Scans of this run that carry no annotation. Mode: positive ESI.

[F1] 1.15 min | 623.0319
393.9816|36 / 455.9896|40 / 475.9972|39 / 477.9892|51 / 540.0056|100 / 558.0166|86 / 623.0369|75

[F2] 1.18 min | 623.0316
331.9577|24 / 393.9688|35 / 476.0029|24 / 477.9910|48 / 540.0054|100 / 558.0195|44 / 623.0363|75

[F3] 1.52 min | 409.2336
70.0592|24 / 84.0761|6 / 98.0553|23 / 99.0598|5 / 116.0681|11 / 119.0450|5 / 126.0515|15 / 129.0985|10 / 136.0723|100 / 137.0744|11 / 147.0424|11 / 147.0731|15 / 167.1172|6 / 181.0970|47 / 186.1217|11 / 195.1120|12 / 202.0835|6 / 213.1231|5 / 227.1008|8 / 244.1280|56 / 258.0786|8 / 269.1602|6 / 283.1766|26 / 292.1263|7 / 312.1785|15 / 312.6818|5 / 360.7079|11 / 380.2295|18

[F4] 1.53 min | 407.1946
70.0604|11 / 84.0397|5 / 98.0557|14 / 116.0669|12 / 126.0503|8 / 129.1001|12 / 136.0724|100 / 137.0773|9 / 147.0730|4 / 155.0759|4 / 164.0691|5 / 167.1145|5 / 181.0959|35 / 182.0985|4 / 186.1205|8 / 195.1134|5 / 202.0840|6 / 213.1181|4 / 226.1185|12 / 227.1007|11 / 244.1288|31 / 258.0743|4 / 275.1042|4 / 283.1778|13 / 292.1257|7 / 312.1807|7 / 360.7103|5 / 380.2317|12

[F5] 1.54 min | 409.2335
70.0596|35 / 84.0395|5 / 91.0488|4 / 98.0554|20 / 101.0649|4 / 116.0678|18 / 119.0438|4 / 126.0530|13 / 129.0989|23 / 130.0441|4 / 136.0733|100 / 137.0756|10 / 147.0417|8 / 147.0736|13 / 164.0701|4 / 167.1132|3 / 181.0962|25 / 186.1219|14 / 195.1081|4 / 202.0851|5 / 226.1203|9 / 227.1021|7 / 244.1290|45 / 258.0737|5 / 283.1773|18 / 312.1758|6 / 312.6826|4 / 380.2290|11

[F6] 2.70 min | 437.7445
70.0602|64 / 71.0633|4 / 84.0764|7 / 98.0556|23 / 126.0515|22 / 127.0841|100 / 128.0867|4 / 129.0999|28 / 130.0434|5 / 130.1001|4 / 147.0731|15 / 155.0790|66 / 156.0821|4 / 167.1176|6 / 186.1225|30 / 195.1087|10 / 224.1390|6 / 227.1023|8 / 244.1301|67 / 245.1322|10 / 252.1342|4 / 283.1752|56 / 284.1779|13 / 312.1794|8 / 360.7081|4 / 372.2265|6 / 380.2310|47 / 381.2276|11

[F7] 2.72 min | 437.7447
70.0598|73 / 84.0388|5 / 98.0558|28 / 101.0534|5 / 126.0538|20 / 127.0830|100 / 128.0855|5 / 129.0982|30 / 147.0764|9 / 155.0786|79 / 167.1157|5 / 186.1223|37 / 195.1109|20 / 244.1290|67 / 245.1342|8 / 252.1340|5 / 283.1772|60 / 284.1819|10 / 380.2318|38 / 381.2352|9

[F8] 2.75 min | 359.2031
70.0597|61 / 71.0637|7 / 84.0768|10 / 86.0943|8 / 112.0800|10 / 127.0835|4 / 129.0991|37 / 154.0806|4 / 155.0789|9 / 157.1054|8 / 164.1091|24 / 171.1119|4 / 178.1061|8 / 186.1228|23 / 187.1237|5 / 196.1054|5 / 199.1068|4 / 213.1312|5 / 214.1275|22 / 230.1611|38 / 231.1585|5 / 240.1477|16 / 245.1141|25 / 254.1586|4 / 258.1555|100 / 259.1599|15 / 283.1754|6 / 311.1871|5

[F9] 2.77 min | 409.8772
70.0598|62 / 84.0393|14 / 84.0784|13 / 98.0546|30 / 105.0625|46 / 110.0675|75 / 126.0506|37 / 127.0829|78 / 128.0869|14 / 129.0996|69 / 136.0728|12 / 138.0621|10 / 155.0790|71 / 164.0333|11 / 166.0589|12 / 181.0608|12 / 186.1217|38 / 207.1255|16 / 216.0978|21 / 235.1190|47 / 245.1136|100 / 252.1334|11 / 266.1121|24 / 273.1203|11 / 283.1754|46 / 304.1714|9 / 332.1728|19 / 402.2258|20

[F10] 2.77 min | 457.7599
70.0600|58 / 98.0559|61 / 99.0601|10 / 126.0513|73 / 127.0555|11 / 129.0984|33 / 130.0493|7 / 147.0745|28 / 155.0777|11 / 167.1151|32 / 186.1234|22 / 195.1111|29 / 227.1030|7 / 244.1293|100 / 245.1259|11 / 252.1342|7 / 283.1790|68 / 284.1802|13 / 312.1776|25 / 312.6817|23 / 349.1915|8 / 360.7073|22 / 380.2293|89 / 381.2345|17 / 409.2330|13 / 409.7347|11 / 429.2513|6 / 446.2486|7

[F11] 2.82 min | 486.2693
70.0597|49 / 71.0629|5 / 84.0387|5 / 98.0554|23 / 126.0516|30 / 127.0836|100 / 128.0854|6 / 129.0640|9 / 129.0983|25 / 147.0755|9 / 155.0789|88 / 156.0850|9 / 167.1154|8 / 186.1238|21 / 195.1116|23 / 229.1539|27 / 244.1288|64 / 245.1304|9 / 252.1340|12 / 283.1765|43 / 284.1782|10 / 312.1828|9 / 360.7069|11 / 372.2236|8 / 380.2312|70 / 381.2347|15 / 477.2806|13 / 478.2900|8

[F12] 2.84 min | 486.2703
70.0597|55 / 71.0628|4 / 98.0559|27 / 126.0516|30 / 127.0836|100 / 128.0866|8 / 129.0993|31 / 147.0741|12 / 155.0797|87 / 156.0832|6 / 167.1155|11 / 186.1218|21 / 195.1113|15 / 227.1044|5 / 229.1540|7 / 244.1291|52 / 245.1342|6 / 252.1334|13 / 269.1597|5 / 283.1760|42 / 284.1803|11 / 312.1791|7 / 349.1878|5 / 372.2256|5 / 380.2300|57 / 381.2332|10 / 477.2833|13 / 478.2854|4

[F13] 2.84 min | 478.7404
70.0605|12 / 84.0400|26 / 110.0670|100 / 111.0679|10 / 112.0813|10 / 116.0675|9 / 129.0629|34 / 167.0898|24 / 185.0985|20 / 195.0767|11 / 212.1380|13 / 213.1229|74 / 214.1328|15 / 223.0718|17 / 224.1152|22 / 237.1105|10 / 237.1340|16 / 240.1395|9 / 252.1066|16 / 254.1608|70 / 268.1360|16 / 297.1227|21 / 369.2330|13 / 463.2008|24 / 464.2159|9 / 466.2791|100 / 467.2850|20 / 478.7453|17

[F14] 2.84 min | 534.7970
70.0604|11 / 126.0511|14 / 127.0536|4 / 127.0840|51 / 129.1017|7 / 155.0792|100 / 156.0808|4 / 167.1143|5 / 186.1219|7 / 195.1125|8 / 196.1095|4 / 224.1372|6 / 244.1260|21 / 245.1318|4 / 252.1343|8 / 253.1368|4 / 283.1774|28 / 312.1779|8 / 349.1857|4 / 360.7093|5 / 380.2294|29 / 409.7347|4 / 457.7633|10 / 458.2595|7 / 477.2849|10 / 478.2853|6 / 526.3012|12 / 527.3001|4

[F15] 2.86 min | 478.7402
70.0600|11 / 84.0398|22 / 110.0678|100 / 111.0705|8 / 112.0827|9 / 116.0682|10 / 129.0632|28 / 167.0898|18 / 185.1015|21 / 195.0816|12 / 195.1108|13 / 212.1019|11 / 213.1229|55 / 214.1270|8 / 224.1151|12 / 237.1331|9 / 240.0973|18 / 252.1072|11 / 254.1617|50 / 255.1647|9 / 297.1191|11 / 352.1935|8 / 369.2251|14 / 446.1794|10 / 463.2065|21 / 466.2783|83 / 467.2827|18 / 478.7417|15

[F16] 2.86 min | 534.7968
70.0589|28 / 98.0559|20 / 126.0522|15 / 127.0564|6 / 127.0839|65 / 128.0888|10 / 129.0979|11 / 147.0745|6 / 155.0791|100 / 156.0833|8 / 167.1153|12 / 186.1223|17 / 195.1125|34 / 244.1287|41 / 252.1352|26 / 283.1766|41 / 284.1810|7 / 312.1768|12 / 349.1892|14 / 360.7076|12 / 361.2143|7 / 380.2311|70 / 381.2313|12 / 409.2290|9 / 457.7612|8 / 477.2834|21 / 526.3000|15 / 527.3060|7

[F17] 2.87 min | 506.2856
70.0598|56 / 98.0559|67 / 126.0524|90 / 129.1013|24 / 130.0471|14 / 147.0730|25 / 155.0811|10 / 167.1160|22 / 186.1228|15 / 195.1118|51 / 213.1226|21 / 227.1017|10 / 244.1289|100 / 245.1347|15 / 283.1771|49 / 284.1814|9 / 310.1747|20 / 312.1810|34 / 349.1831|11 / 360.7086|32 / 361.2097|17 / 380.2300|76 / 381.2302|25 / 409.2347|23 / 429.2495|7 / 457.7590|10 / 458.2526|9 / 477.2818|27

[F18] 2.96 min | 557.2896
70.0600|68 / 98.0548|10 / 101.0663|10 / 126.0509|15 / 127.0828|11 / 129.0989|23 / 147.0733|10 / 155.0802|17 / 167.1155|10 / 183.0752|19 / 195.1116|15 / 198.1218|22 / 226.1168|27 / 244.1278|50 / 245.1322|10 / 252.1332|10 / 266.1140|100 / 267.1193|20 / 296.1699|16 / 314.1823|9 / 335.1734|11 / 363.1699|10 / 376.2080|13 / 407.2267|14 / 411.2397|36 / 429.2494|9 / 508.2907|29 / 509.2931|12

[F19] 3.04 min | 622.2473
268.1308|28 / 393.9710|31 / 457.9864|27 / 493.1998|56 / 540.0088|100 / 622.2386|79

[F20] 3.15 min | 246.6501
69.0648|5 / 70.0596|12 / 75.0509|4 / 86.0920|100 / 87.0938|8 / 95.0576|8 / 112.0828|11 / 113.0664|4 / 115.0830|17 / 116.0675|6 / 120.0771|11 / 123.0785|3 / 124.0839|6 / 138.0640|9 / 140.0790|4 / 155.0819|5 / 158.0891|7 / 173.0910|5 / 175.1146|4 / 180.0682|3 / 197.1039|20 / 215.1136|6 / 232.1384|55 / 233.1443|6 / 242.1318|5

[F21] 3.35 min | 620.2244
110.0640|46 / 213.1264|100 / 323.1664|58 / 341.1880|58 / 415.9680|46 / 477.9853|56 / 539.9938|92 / 558.0309|57

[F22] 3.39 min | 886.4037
266.1134|5 / 363.1630|9 / 758.3433|9 / 869.3766|5 / 886.4023|100

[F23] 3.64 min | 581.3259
70.0601|55 / 195.1133|19 / 197.1027|13 / 199.1440|8 / 213.1394|27 / 214.1293|24 / 215.1336|7 / 247.1642|8 / 261.1636|50 / 262.1664|7 / 266.1506|17 / 279.1346|100 / 280.1373|12 / 296.1909|10 / 299.2194|15 / 309.6906|50 / 310.1914|25 / 311.1827|8 / 327.2153|51 / 328.2169|12 / 335.2088|13 / 358.2211|8 / 358.7170|7 / 407.2488|7 / 424.2669|8 / 529.3151|13 / 544.2797|7 / 545.2903|8

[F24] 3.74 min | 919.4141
175.1162|13 / 304.1694|14 / 433.2030|33 / 565.9540|9 / 677.9744|17 / 678.9837|8 / 789.9902|34 / 919.4146|100

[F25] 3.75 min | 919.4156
175.1153|9 / 433.2106|10 / 677.9863|17 / 789.9864|26 / 919.4139|100

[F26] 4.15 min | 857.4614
70.0596|12 / 183.1478|34 / 185.1613|11 / 211.1430|92 / 212.1480|15 / 213.1570|10 / 215.1012|6 / 221.0723|9 / 282.2162|18 / 310.2166|100 / 311.2141|19 / 312.1554|67 / 313.1554|9 / 395.3032|14 / 397.2414|13 / 398.2479|6 / 423.2979|11 / 425.2406|74 / 426.2430|19 / 496.3121|9 / 510.3309|8 / 524.3090|46 / 525.3082|7 / 538.3232|15 / 637.3889|6 / 638.4025|7 / 643.3663|26 / 644.3665|11

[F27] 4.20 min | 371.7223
70.0598|33 / 72.0744|11 / 86.0908|48 / 88.0335|7 / 106.0442|19 / 127.0825|14 / 142.0834|18 / 169.0963|7 / 183.1482|100 / 184.1528|10 / 185.1584|6 / 187.1066|83 / 211.1428|78 / 212.1464|11 / 215.0996|12 / 282.2236|7 / 284.1548|5 / 310.2137|7 / 312.1530|25

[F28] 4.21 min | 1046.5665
167.1127|6 / 318.1803|8 / 319.1804|5 / 341.1878|6 / 415.2341|8 / 438.2386|20 / 484.2957|7 / 512.2927|12 / 535.2881|49 / 536.2869|12 / 609.3542|7 / 610.3408|6 / 611.3405|6 / 614.3260|8 / 632.3423|49 / 633.3444|16 / 706.3961|5 / 729.3935|100 / 730.3942|33 / 731.4040|9 / 780.3776|5 / 876.4629|7 / 1046.5670|20

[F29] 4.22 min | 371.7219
70.0589|36 / 72.0755|9 / 86.0922|33 / 88.0360|7 / 106.0463|22 / 127.0829|10 / 142.0833|22 / 169.0977|6 / 183.1478|100 / 184.1511|21 / 185.1625|8 / 187.1059|100 / 188.1105|4 / 211.1432|98 / 212.1470|11 / 213.1516|4 / 215.1013|26 / 282.2127|3 / 310.2155|10 / 311.2101|3 / 312.1554|24 / 313.1580|6 / 326.1701|3

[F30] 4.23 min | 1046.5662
226.1157|5 / 341.1838|14 / 415.2291|12 / 416.1996|5 / 438.2340|45 / 439.2357|8 / 462.2679|5 / 484.2998|5 / 512.2865|21 / 517.2689|5 / 535.2903|60 / 536.2896|22 / 609.3372|16 / 614.3224|9 / 632.3420|59 / 633.3443|20 / 706.3915|6 / 729.3957|100 / 730.3959|36 / 731.3994|9 / 876.4591|11 / 877.4612|6 / 1046.5566|20

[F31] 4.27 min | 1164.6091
279.1365|6 / 292.1583|5 / 376.1806|12 / 473.2401|28 / 474.2462|10 / 498.2598|9 / 570.2931|24 / 571.3021|15 / 595.3183|8 / 667.3458|92 / 668.3501|23 / 669.3568|8 / 692.3823|7 / 693.3780|8 / 764.3982|31 / 765.3971|6 / 861.4514|100 / 862.4566|42 / 863.4505|16 / 864.4561|9 / 1164.6154|25

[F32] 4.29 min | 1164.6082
126.0522|5 / 195.1165|6 / 304.1619|4 / 376.1882|11 / 401.2228|9 / 473.2411|43 / 474.2430|9 / 498.2594|5 / 570.2960|24 / 571.2988|13 / 572.2987|3 / 595.3247|9 / 596.3254|4 / 667.3464|98 / 668.3475|35 / 669.3569|11 / 692.3758|5 / 764.4014|24 / 765.4001|8 / 861.4507|100 / 862.4559|41 / 863.4485|14 / 864.4649|4 / 960.5242|4 / 1164.6138|19

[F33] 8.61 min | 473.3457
209.0733|4 / 473.3443|100

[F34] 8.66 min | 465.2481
84.0746|4 / 155.0087|7 / 294.3159|100 / 295.3188|20 / 312.3268|26 / 392.2893|8

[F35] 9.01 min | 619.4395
111.0838|3 / 123.0368|5 / 197.0754|4 / 209.0778|4 / 279.1291|5 / 478.0097|4 / 619.4385|100

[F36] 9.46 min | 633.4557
111.0781|5 / 123.0379|15 / 137.0556|10 / 181.0796|13 / 197.0755|8 / 279.1170|8 / 293.1328|7 / 343.1724|5 / 633.4572|100

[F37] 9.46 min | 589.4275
123.0376|9 / 123.0811|4 / 137.0564|4 / 165.0504|4 / 197.0798|4 / 255.1233|5 / 311.1455|4 / 335.1433|3 / 589.4285|100

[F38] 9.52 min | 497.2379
89.0556|100 / 95.0778|59 / 109.1004|49 / 123.0383|99 / 141.0851|49 / 177.1117|59 / 179.1032|56 / 223.0945|51 / 237.1096|48 / 251.0926|41 / 251.1243|57 / 293.1361|46 / 309.1684|41 / 311.1514|41 / 322.3469|99 / 323.3569|75 / 351.1730|55

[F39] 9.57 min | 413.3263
83.0798|6 / 111.0396|4 / 123.0389|10 / 151.1454|6 / 197.0816|6 / 209.0746|6 / 223.0932|5 / 413.3255|100

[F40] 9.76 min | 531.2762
91.0507|8 / 97.0587|4 / 107.0789|5 / 109.0962|4 / 113.0543|5 / 119.0826|100 / 120.0857|20 / 123.0371|8 / 123.0755|8 / 133.0621|14 / 135.0774|11 / 179.1055|6 / 197.0789|4 / 209.0805|8 / 223.0910|5 / 261.1125|4 / 263.1251|6

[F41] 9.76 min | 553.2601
95.0811|9 / 109.0950|5 / 123.0374|12 / 137.0529|6 / 181.0816|12 / 195.0928|7 / 209.0827|7 / 237.1082|10 / 251.1213|6 / 253.1035|6 / 267.1182|9 / 293.1383|6 / 295.1556|11 / 311.1474|7 / 323.1504|6 / 419.1818|14 / 551.6310|7 / 553.2565|100

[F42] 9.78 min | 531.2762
91.0504|4 / 97.0610|3 / 99.0389|4 / 107.0792|4 / 119.0821|100 / 120.0871|10 / 123.0408|5 / 133.0625|14 / 135.0734|4 / 181.0825|4 / 263.1278|7 / 529.3774|3

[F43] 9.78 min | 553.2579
123.0415|13 / 163.0732|4 / 181.0790|8 / 207.0984|7 / 209.0792|4 / 251.1306|6 / 253.0997|6 / 279.1197|4 / 295.1510|4 / 307.1578|4 / 309.1333|6 / 419.1830|18 / 553.2584|100

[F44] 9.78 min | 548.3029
95.0802|5 / 107.0797|6 / 119.0812|100 / 123.0381|14 / 129.0537|8 / 133.0641|11 / 197.0771|9 / 263.1288|15 / 293.1360|6 / 295.1154|6 / 545.4097|5

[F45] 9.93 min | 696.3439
337.0242|8 / 393.0862|16 / 525.1813|16 / 526.1854|5 / 581.2429|53 / 582.2490|19 / 637.3066|26 / 638.3121|11 / 659.2888|100 / 660.2926|23

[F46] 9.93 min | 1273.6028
581.2430|23 / 582.2458|7 / 637.3063|100 / 638.3094|35 / 639.3135|7

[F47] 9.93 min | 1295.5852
581.2427|3 / 637.3063|17 / 638.3120|13 / 639.3108|4 / 659.2885|100 / 660.2920|39 / 661.2941|8

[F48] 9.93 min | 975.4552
137.0526|3 / 209.0764|5 / 337.1255|4 / 337.1558|8 / 339.1404|4 / 341.1579|9 / 525.1815|4 / 581.2446|19 / 582.2459|4 / 637.3056|26 / 638.3095|11 / 659.2878|100 / 660.2929|29 / 661.2966|9

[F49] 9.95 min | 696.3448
123.0390|5 / 337.0216|6 / 341.1570|3 / 393.0880|12 / 469.1193|3 / 525.1817|16 / 581.2454|53 / 582.2446|16 / 583.2461|6 / 637.3027|27 / 638.3097|11 / 659.2897|100 / 660.2925|24 / 692.4976|3

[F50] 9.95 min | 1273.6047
581.2440|40 / 582.2485|12 / 583.2634|3 / 637.3043|100 / 638.3108|30 / 639.3135|10 / 640.3228|3

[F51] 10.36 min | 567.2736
109.0977|21 / 121.0585|27 / 121.0979|17 / 123.0383|100 / 123.0758|15 / 137.0545|35 / 181.0816|46 / 183.0599|15 / 191.0686|22 / 193.0810|33 / 195.0988|26 / 197.0776|17 / 207.0972|15 / 209.0782|23 / 221.1148|16 / 223.0947|24 / 235.1284|22 / 237.1066|28 / 251.1221|19 / 267.1190|29 / 279.1196|19 / 281.1385|18 / 293.1696|14 / 295.1218|17 / 295.1505|17 / 307.1490|15 / 309.1342|27 / 323.1493|21

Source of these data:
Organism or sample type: Homo sapiens
Acquired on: maXis
Method: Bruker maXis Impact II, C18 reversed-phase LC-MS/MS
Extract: ethyl acetate and methanol
Material: sputum
Clinical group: cystic fibrosis
Data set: Longitudinal CF Sputum Samples
